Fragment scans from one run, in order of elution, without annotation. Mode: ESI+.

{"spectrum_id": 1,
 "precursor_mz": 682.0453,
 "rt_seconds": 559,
 "ms2": [[115.111, 5], [117.088, 5], [173.153, 9], [174.156, 5], [337.104, 6], [365.137, 9], [656.498, 4], [670.009, 6], [670.518, 6], [671.016, 5], [677.965, 4], [678.459, 10], [678.526, 86], [678.956, 8], [679.027, 100], [679.527, 55], [680.027, 14], [680.533, 6]]}

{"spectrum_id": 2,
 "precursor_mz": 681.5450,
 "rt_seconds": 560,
 "ms2": [[115.113, 6], [117.091, 5], [173.154, 11], [231.195, 6], [233.176, 3], [298.740, 3], [337.104, 5], [365.136, 11], [366.143, 4], [670.014, 4], [670.523, 5], [677.955, 14], [678.453, 12], [678.527, 100], [678.958, 6], [679.028, 98], [679.530, 45], [680.032, 12]]}

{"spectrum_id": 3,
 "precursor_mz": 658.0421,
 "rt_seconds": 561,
 "ms2": [[115.112, 26], [117.092, 10], [173.153, 54], [175.132, 11], [231.195, 26], [232.198, 6], [233.175, 19], [243.177, 8], [269.719, 17], [272.197, 10], [289.239, 14], [298.740, 25], [299.242, 8], [327.763, 14], [330.242, 7], [356.786, 9], [655.997, 100], [656.501, 81]]}

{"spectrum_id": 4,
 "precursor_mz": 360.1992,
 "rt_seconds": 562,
 "ms2": [[105.033, 14], [107.968, 7], [135.037, 3], [163.075, 100], [164.079, 10], [165.079, 3], [192.947, 4], [250.090, 5], [358.377, 3]]}

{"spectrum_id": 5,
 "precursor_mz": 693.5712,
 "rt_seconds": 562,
 "ms2": [[115.110, 55], [117.088, 52], [125.132, 28], [169.117, 31], [173.154, 100], [212.037, 33], [235.037, 36], [264.265, 28], [293.314, 31], [294.288, 30], [467.794, 33], [497.815, 31], [592.962, 34], [685.015, 45], [685.517, 33], [686.006, 36], [690.681, 54], [691.057, 33]]}

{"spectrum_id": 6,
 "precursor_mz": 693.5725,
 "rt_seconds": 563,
 "ms2": [[99.119, 24], [115.112, 61], [116.081, 25], [117.093, 29], [173.155, 100], [175.133, 29], [190.908, 25], [214.150, 26], [231.194, 34], [444.313, 27], [611.424, 25], [630.208, 27], [685.017, 39], [685.518, 50], [686.023, 46], [689.754, 25], [691.462, 25], [691.537, 39]]}

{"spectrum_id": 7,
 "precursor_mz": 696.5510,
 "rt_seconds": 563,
 "ms2": [[115.111, 9], [117.091, 12], [159.138, 8], [173.154, 15], [175.137, 6], [214.168, 6], [269.716, 12], [327.769, 10], [597.479, 7], [676.672, 9], [685.015, 8], [685.519, 8], [687.024, 7], [693.529, 100], [693.666, 7], [694.032, 76], [694.533, 52], [695.041, 20]]}

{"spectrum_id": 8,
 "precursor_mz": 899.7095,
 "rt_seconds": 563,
 "ms2": [[115.111, 28], [116.113, 7], [117.091, 26], [173.155, 30], [175.134, 15], [176.138, 9], [231.194, 18], [233.174, 12], [308.257, 7], [814.569, 9], [815.077, 10], [815.572, 9], [896.023, 7], [896.677, 100], [896.761, 10], [897.181, 80], [897.684, 70], [898.182, 20]]}

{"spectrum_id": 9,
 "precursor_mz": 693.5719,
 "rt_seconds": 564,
 "ms2": [[115.110, 64], [117.090, 28], [159.138, 24], [173.154, 78], [231.194, 38], [233.170, 49], [240.737, 21], [241.194, 21], [291.214, 35], [356.779, 26], [358.866, 21], [365.141, 24], [685.015, 96], [685.520, 100], [686.021, 55], [686.517, 26], [687.992, 45], [690.530, 22]]}

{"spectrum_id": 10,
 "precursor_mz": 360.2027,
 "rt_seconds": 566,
 "ms2": [[90.980, 5], [105.033, 28], [107.966, 20], [163.076, 100], [164.079, 19], [165.084, 5], [226.955, 3], [253.253, 5], [318.172, 4]]}

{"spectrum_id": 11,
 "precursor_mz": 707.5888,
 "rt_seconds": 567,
 "ms2": [[101.062, 13], [173.157, 12], [188.078, 11], [263.195, 11], [324.311, 13], [330.333, 11], [365.137, 100], [366.140, 23], [367.146, 18], [437.671, 11], [551.331, 12], [699.526, 19], [702.435, 11], [703.992, 56], [704.495, 52], [705.005, 28], [705.495, 31], [706.046, 14]]}

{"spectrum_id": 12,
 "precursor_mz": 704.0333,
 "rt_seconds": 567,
 "ms2": [[117.091, 14], [173.154, 13], [233.175, 15], [281.247, 10], [309.278, 16], [365.135, 100], [377.779, 11], [505.292, 10], [669.997, 11], [696.855, 14], [699.030, 13], [699.988, 25], [700.487, 22], [700.870, 16], [700.913, 10], [700.992, 11], [701.528, 17], [702.519, 27]]}

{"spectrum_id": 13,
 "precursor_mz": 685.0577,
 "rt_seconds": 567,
 "ms2": [[115.111, 35], [117.091, 27], [173.153, 100], [175.133, 25], [231.196, 67], [232.199, 17], [233.173, 25], [269.719, 45], [270.220, 17], [289.239, 16], [298.740, 27], [301.215, 19], [327.760, 23], [356.788, 19], [385.802, 16], [386.303, 17], [681.847, 21], [683.172, 22]]}

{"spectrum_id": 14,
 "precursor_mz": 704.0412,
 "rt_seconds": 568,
 "ms2": [[159.139, 20], [176.133, 16], [270.225, 16], [284.813, 17], [323.245, 16], [354.822, 16], [359.028, 20], [365.138, 100], [366.138, 18], [563.489, 22], [699.998, 61], [700.486, 50], [700.532, 22], [700.991, 35], [701.042, 30], [701.179, 19], [702.189, 19], [702.512, 27]]}

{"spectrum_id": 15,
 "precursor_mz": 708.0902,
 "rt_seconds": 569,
 "ms2": [[115.112, 22], [116.112, 11], [117.088, 20], [173.153, 34], [233.178, 15], [361.935, 10], [365.137, 100], [366.137, 27], [414.822, 9], [699.031, 11], [701.613, 10], [703.991, 9], [704.498, 93], [705.000, 79], [705.502, 45], [705.589, 11], [706.000, 14], [706.473, 79]]}

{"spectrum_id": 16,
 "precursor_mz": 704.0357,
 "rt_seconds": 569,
 "ms2": [[101.096, 12], [115.110, 32], [117.090, 20], [162.091, 12], [173.152, 47], [175.129, 14], [231.195, 21], [251.154, 13], [255.168, 11], [365.137, 100], [695.486, 14], [695.984, 17], [696.480, 19], [699.994, 73], [700.492, 35], [700.988, 20], [701.535, 20], [702.519, 14]]}

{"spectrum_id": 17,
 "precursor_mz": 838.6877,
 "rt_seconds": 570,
 "ms2": [[115.110, 53], [116.112, 43], [117.093, 100], [118.099, 41], [173.154, 81], [226.954, 43], [231.194, 69], [232.198, 45], [244.170, 41], [289.090, 41], [587.470, 41], [698.486, 91], [698.989, 98], [699.481, 41], [699.981, 66], [706.466, 72], [835.997, 55], [836.641, 55]]}

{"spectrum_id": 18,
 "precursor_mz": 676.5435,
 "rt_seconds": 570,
 "ms2": [[115.112, 23], [117.090, 25], [173.152, 100], [174.155, 8], [175.133, 24], [231.195, 52], [233.174, 18], [249.205, 13], [289.239, 27], [290.236, 9], [291.218, 17], [337.106, 26], [349.258, 19], [365.136, 40], [366.137, 16], [407.299, 10], [425.308, 9], [523.374, 9]]}

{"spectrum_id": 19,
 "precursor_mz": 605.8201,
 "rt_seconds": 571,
 "ms2": [[115.077, 50], [117.091, 39], [173.155, 49], [233.175, 31], [234.178, 37], [298.740, 32], [488.319, 35], [564.377, 34], [598.121, 84], [598.451, 100], [598.786, 69], [599.113, 42], [599.769, 48], [600.107, 38], [600.444, 39], [600.768, 39], [603.796, 69], [604.131, 97]]}

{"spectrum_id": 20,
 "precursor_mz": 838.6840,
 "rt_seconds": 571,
 "ms2": [[117.090, 38], [159.138, 22], [173.153, 100], [175.128, 31], [185.134, 20], [186.125, 23], [233.182, 24], [250.910, 21], [289.237, 21], [379.748, 20], [525.725, 21], [700.502, 22], [706.455, 21], [707.506, 23], [791.894, 27], [835.552, 22], [836.563, 24], [836.920, 21]]}

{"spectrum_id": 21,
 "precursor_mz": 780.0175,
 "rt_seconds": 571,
 "ms2": [[173.157, 6], [365.788, 6], [391.865, 5], [603.402, 6], [628.411, 6], [696.009, 18], [696.513, 29], [697.016, 6], [698.005, 7], [698.265, 6], [698.487, 100], [698.989, 67], [699.486, 39], [699.979, 23], [709.976, 7], [758.966, 5], [776.495, 6], [778.038, 5]]}

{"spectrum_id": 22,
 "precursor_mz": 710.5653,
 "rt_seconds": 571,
 "ms2": [[117.093, 3], [159.142, 2], [173.154, 6], [232.196, 2], [365.133, 10], [366.139, 4], [685.512, 4], [699.028, 3], [699.536, 3], [706.474, 4], [706.976, 14], [707.474, 15], [707.547, 73], [707.973, 6], [708.049, 100], [708.484, 3], [708.551, 52], [709.051, 19]]}

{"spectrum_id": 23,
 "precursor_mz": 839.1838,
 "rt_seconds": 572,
 "ms2": [[107.966, 58], [117.092, 63], [144.018, 58], [173.153, 84], [174.157, 100], [206.144, 51], [231.233, 56], [252.242, 51], [277.926, 51], [307.792, 53], [337.119, 51], [548.323, 53], [578.217, 56], [628.407, 56], [670.763, 58], [698.487, 53], [774.497, 58], [836.756, 72]]}

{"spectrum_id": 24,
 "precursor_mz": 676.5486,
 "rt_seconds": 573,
 "ms2": [[115.111, 57], [117.091, 23], [173.153, 100], [174.155, 31], [175.132, 31], [231.196, 56], [233.175, 28], [234.178, 15], [283.260, 25], [337.106, 39], [347.281, 18], [349.260, 20], [365.133, 63], [407.297, 19], [465.343, 15], [466.330, 13], [523.382, 14], [674.983, 12]]}

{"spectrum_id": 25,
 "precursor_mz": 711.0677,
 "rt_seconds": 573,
 "ms2": [[115.074, 4], [115.111, 16], [117.091, 5], [174.156, 4], [231.191, 5], [365.137, 10], [366.140, 5], [685.522, 4], [699.039, 6], [699.535, 5], [706.977, 8], [707.480, 5], [707.546, 60], [708.048, 100], [708.478, 4], [708.551, 65], [709.048, 18], [709.550, 11]]}

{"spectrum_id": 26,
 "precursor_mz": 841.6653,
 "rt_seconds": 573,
 "ms2": [[115.110, 17], [117.090, 9], [145.123, 6], [146.126, 6], [173.154, 17], [174.156, 13], [175.130, 8], [215.161, 6], [231.195, 15], [233.174, 11], [371.241, 8], [698.489, 11], [698.995, 12], [838.634, 100], [839.138, 77], [839.375, 7], [839.637, 51], [840.138, 18]]}

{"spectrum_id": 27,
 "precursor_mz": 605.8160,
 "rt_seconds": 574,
 "ms2": [[115.113, 35], [117.089, 36], [173.156, 40], [231.196, 22], [243.183, 25], [298.742, 31], [359.763, 29], [365.139, 21], [598.125, 44], [598.457, 40], [599.116, 34], [599.768, 50], [600.109, 69], [600.445, 24], [601.763, 35], [603.468, 21], [603.797, 90], [604.130, 100]]}

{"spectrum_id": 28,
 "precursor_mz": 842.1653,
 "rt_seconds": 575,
 "ms2": [[115.112, 15], [117.091, 17], [157.123, 8], [173.154, 13], [174.156, 9], [175.132, 6], [231.196, 11], [698.980, 6], [830.621, 6], [838.637, 92], [838.943, 6], [838.981, 7], [839.136, 100], [839.286, 7], [839.443, 8], [839.635, 66], [840.142, 37], [840.634, 17]]}

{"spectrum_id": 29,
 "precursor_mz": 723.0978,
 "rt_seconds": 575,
 "ms2": [[117.093, 73], [120.101, 46], [153.092, 47], [173.153, 66], [177.093, 68], [233.176, 53], [301.725, 41], [347.282, 42], [386.883, 46], [445.836, 46], [458.297, 41], [705.496, 49], [714.192, 41], [714.532, 44], [717.197, 42], [720.320, 41], [721.319, 100], [721.552, 58]]}

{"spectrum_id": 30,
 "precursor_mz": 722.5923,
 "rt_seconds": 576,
 "ms2": [[115.110, 64], [117.089, 34], [159.138, 25], [175.139, 25], [233.175, 63], [272.196, 23], [301.222, 24], [330.239, 26], [356.787, 25], [427.304, 39], [429.305, 26], [587.484, 28], [619.409, 24], [714.039, 100], [714.550, 31], [719.233, 24], [720.034, 46], [720.537, 25]]}

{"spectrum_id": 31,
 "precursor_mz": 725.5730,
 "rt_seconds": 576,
 "ms2": [[115.113, 17], [116.113, 7], [117.089, 11], [156.180, 6], [173.154, 9], [231.194, 26], [277.930, 6], [347.282, 6], [414.819, 7], [427.302, 6], [707.667, 8], [714.547, 8], [717.506, 8], [722.321, 13], [722.553, 92], [723.054, 100], [723.556, 63], [724.060, 11]]}

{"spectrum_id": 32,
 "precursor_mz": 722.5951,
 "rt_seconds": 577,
 "ms2": [[115.111, 100], [117.090, 75], [133.087, 27], [173.154, 75], [175.132, 31], [177.089, 33], [231.194, 36], [233.177, 41], [291.216, 28], [561.389, 28], [677.485, 31], [687.040, 38], [714.035, 61], [714.543, 45], [715.037, 35], [717.006, 34], [719.883, 29], [720.534, 44]]}

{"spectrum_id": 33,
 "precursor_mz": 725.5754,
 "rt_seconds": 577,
 "ms2": [[115.111, 9], [117.091, 7], [173.153, 6], [175.132, 4], [231.202, 4], [269.712, 3], [291.221, 3], [337.106, 3], [705.518, 3], [714.037, 8], [714.539, 3], [715.047, 5], [716.514, 3], [722.324, 4], [722.552, 60], [723.054, 100], [723.554, 25], [724.057, 13]]}

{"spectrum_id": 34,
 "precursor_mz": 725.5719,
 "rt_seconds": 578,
 "ms2": [[115.076, 3], [115.112, 9], [117.090, 4], [173.154, 10], [175.133, 4], [214.155, 2], [231.196, 5], [233.173, 5], [298.742, 3], [714.040, 4], [714.537, 3], [715.044, 5], [716.512, 2], [717.515, 3], [722.555, 97], [723.054, 100], [723.556, 45], [724.056, 15]]}

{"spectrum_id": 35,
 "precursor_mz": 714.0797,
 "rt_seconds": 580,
 "ms2": [[99.086, 38], [115.049, 36], [115.109, 61], [117.090, 35], [173.155, 100], [174.162, 36], [175.132, 53], [231.196, 91], [269.717, 44], [289.235, 76], [298.737, 76], [299.246, 41], [301.222, 39], [328.261, 58], [337.267, 38], [347.278, 53], [386.304, 38], [712.562, 44]]}

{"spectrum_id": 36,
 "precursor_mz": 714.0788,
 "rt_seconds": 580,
 "ms2": [[115.110, 47], [117.092, 54], [173.153, 100], [231.196, 94], [233.173, 26], [269.721, 27], [270.222, 28], [289.238, 28], [298.738, 73], [327.758, 32], [328.269, 33], [356.786, 30], [385.803, 36], [405.319, 29], [414.822, 27], [423.844, 23], [530.908, 29], [712.467, 28]]}

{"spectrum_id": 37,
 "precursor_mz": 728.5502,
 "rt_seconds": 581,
 "ms2": [[115.112, 2], [173.154, 6], [717.022, 3], [725.031, 52], [725.535, 100], [726.034, 53], [726.535, 16], [727.038, 3]]}

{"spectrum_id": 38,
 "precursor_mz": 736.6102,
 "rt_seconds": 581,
 "ms2": [[107.966, 22], [115.073, 22], [171.142, 25], [173.156, 51], [175.136, 37], [239.167, 24], [290.237, 23], [310.271, 25], [665.496, 21], [669.976, 25], [714.552, 21], [732.888, 24], [733.017, 92], [733.522, 69], [734.015, 100], [734.210, 21], [734.518, 32], [735.016, 30]]}

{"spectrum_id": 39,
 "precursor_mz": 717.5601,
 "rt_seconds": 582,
 "ms2": [[115.112, 37], [117.090, 37], [173.153, 57], [174.158, 19], [175.133, 14], [231.196, 34], [232.198, 13], [233.175, 29], [269.719, 17], [270.221, 12], [289.235, 15], [298.741, 10], [327.760, 16], [356.783, 12], [714.040, 81], [714.540, 100], [715.039, 32], [715.544, 18]]}

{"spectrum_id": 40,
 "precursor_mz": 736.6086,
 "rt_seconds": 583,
 "ms2": [[115.110, 23], [117.090, 13], [173.152, 21], [231.196, 10], [233.173, 13], [349.260, 10], [421.204, 14], [668.842, 10], [716.463, 9], [724.493, 10], [728.052, 10], [733.017, 68], [733.520, 100], [733.658, 13], [734.021, 63], [734.207, 26], [734.511, 20], [735.025, 19]]}

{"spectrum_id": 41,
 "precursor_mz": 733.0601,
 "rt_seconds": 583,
 "ms2": [[115.111, 23], [117.091, 16], [173.153, 39], [233.173, 19], [337.108, 14], [415.288, 12], [473.843, 11], [654.560, 11], [701.840, 12], [703.822, 14], [725.014, 18], [728.511, 21], [729.010, 100], [729.514, 73], [729.824, 11], [729.888, 15], [730.018, 16], [730.554, 25]]}

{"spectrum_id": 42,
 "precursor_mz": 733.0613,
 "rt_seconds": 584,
 "ms2": [[115.112, 34], [117.089, 12], [173.151, 22], [231.191, 25], [271.146, 9], [289.232, 12], [365.152, 10], [457.872, 9], [559.353, 10], [617.400, 11], [714.039, 12], [728.053, 10], [729.012, 100], [729.511, 68], [730.010, 32], [730.534, 13], [730.902, 16], [731.241, 14]]}

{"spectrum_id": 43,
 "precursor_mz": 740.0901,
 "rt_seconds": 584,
 "ms2": [[173.156, 9], [231.191, 9], [233.172, 6], [284.233, 6], [365.132, 7], [714.535, 10], [728.052, 6], [728.559, 6], [729.563, 7], [735.995, 12], [736.497, 27], [736.568, 86], [736.998, 15], [737.070, 100], [737.506, 6], [737.571, 91], [738.069, 36], [738.563, 11]]}

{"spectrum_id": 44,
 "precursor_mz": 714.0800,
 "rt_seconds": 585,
 "ms2": [[115.111, 27], [117.090, 28], [173.153, 100], [175.133, 13], [231.196, 51], [232.199, 11], [233.176, 37], [269.720, 41], [270.220, 16], [272.198, 18], [289.238, 16], [298.740, 33], [301.217, 12], [327.761, 20], [328.264, 9], [356.781, 25], [365.781, 10], [385.804, 12]]}

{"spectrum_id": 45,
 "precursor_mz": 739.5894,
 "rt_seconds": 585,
 "ms2": [[115.111, 9], [117.089, 5], [173.152, 16], [175.135, 5], [714.542, 4], [728.044, 7], [735.495, 11], [735.565, 4], [736.001, 20], [736.500, 22], [736.570, 100], [736.935, 5], [736.998, 9], [737.067, 86], [737.223, 4], [737.501, 5], [737.571, 53], [738.071, 10]]}

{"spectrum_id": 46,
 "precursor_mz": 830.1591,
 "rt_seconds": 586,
 "ms2": [[115.111, 54], [117.091, 31], [173.154, 100], [231.194, 78], [233.175, 63], [234.175, 47], [269.720, 69], [298.740, 60], [327.762, 35], [347.275, 41], [365.138, 37], [395.309, 31], [423.827, 48], [456.337, 34], [530.903, 34], [706.036, 31], [728.010, 78], [827.632, 39]]}

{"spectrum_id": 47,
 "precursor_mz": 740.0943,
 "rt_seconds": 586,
 "ms2": [[117.088, 8], [160.148, 5], [173.152, 16], [369.259, 6], [447.309, 9], [717.019, 6], [728.562, 6], [736.500, 20], [736.568, 74], [737.004, 14], [737.071, 100], [737.506, 11], [737.570, 68], [738.071, 23], [738.153, 5], [738.372, 5], [738.509, 8], [738.568, 9]]}

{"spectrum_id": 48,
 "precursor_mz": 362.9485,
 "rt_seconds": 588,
 "ms2": [[105.031, 29], [158.963, 25], [163.075, 100], [163.098, 27], [164.077, 35], [226.951, 88], [227.956, 24], [294.944, 19], [330.217, 22], [343.155, 25], [344.162, 19], [347.282, 15], [347.308, 35], [348.277, 18]]}

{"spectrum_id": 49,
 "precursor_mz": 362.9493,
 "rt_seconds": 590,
 "ms2": [[105.032, 24], [127.078, 22], [151.096, 22], [158.962, 35], [163.076, 100], [164.076, 58], [226.950, 47], [229.010, 23]]}

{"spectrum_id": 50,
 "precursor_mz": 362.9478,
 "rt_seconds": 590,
 "ms2": [[105.032, 22], [141.115, 56], [158.964, 47], [163.074, 100], [164.079, 53], [208.910, 29], [209.123, 39], [226.952, 23], [242.845, 29], [243.104, 32], [302.866, 29], [361.144, 60]]}

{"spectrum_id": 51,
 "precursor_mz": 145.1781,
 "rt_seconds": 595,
 "ms2": [[100.113, 100], [100.959, 12], [101.117, 25], [103.955, 18], [105.954, 5], [116.974, 16], [117.960, 10], [118.967, 13], [121.966, 19], [123.965, 11], [126.970, 7], [126.998, 6], [128.024, 9], [128.147, 6], [129.966, 7], [131.961, 14], [132.967, 7], [133.962, 6]]}

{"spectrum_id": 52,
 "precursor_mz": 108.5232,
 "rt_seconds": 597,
 "ms2": [[89.942, 28], [90.007, 29], [98.014, 54], [98.957, 24], [99.014, 100]]}

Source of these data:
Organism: Homo sapiens
Instrument: maXis
Study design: Skin swabs from two human subjects were collected over a grid of body sites and time points to map molecules across the skin surface. Beauty products, chemical standards, cosmetic ingredients, human cells and microbe extracts were run as references for molecular networking.
Material: skin swab
Study: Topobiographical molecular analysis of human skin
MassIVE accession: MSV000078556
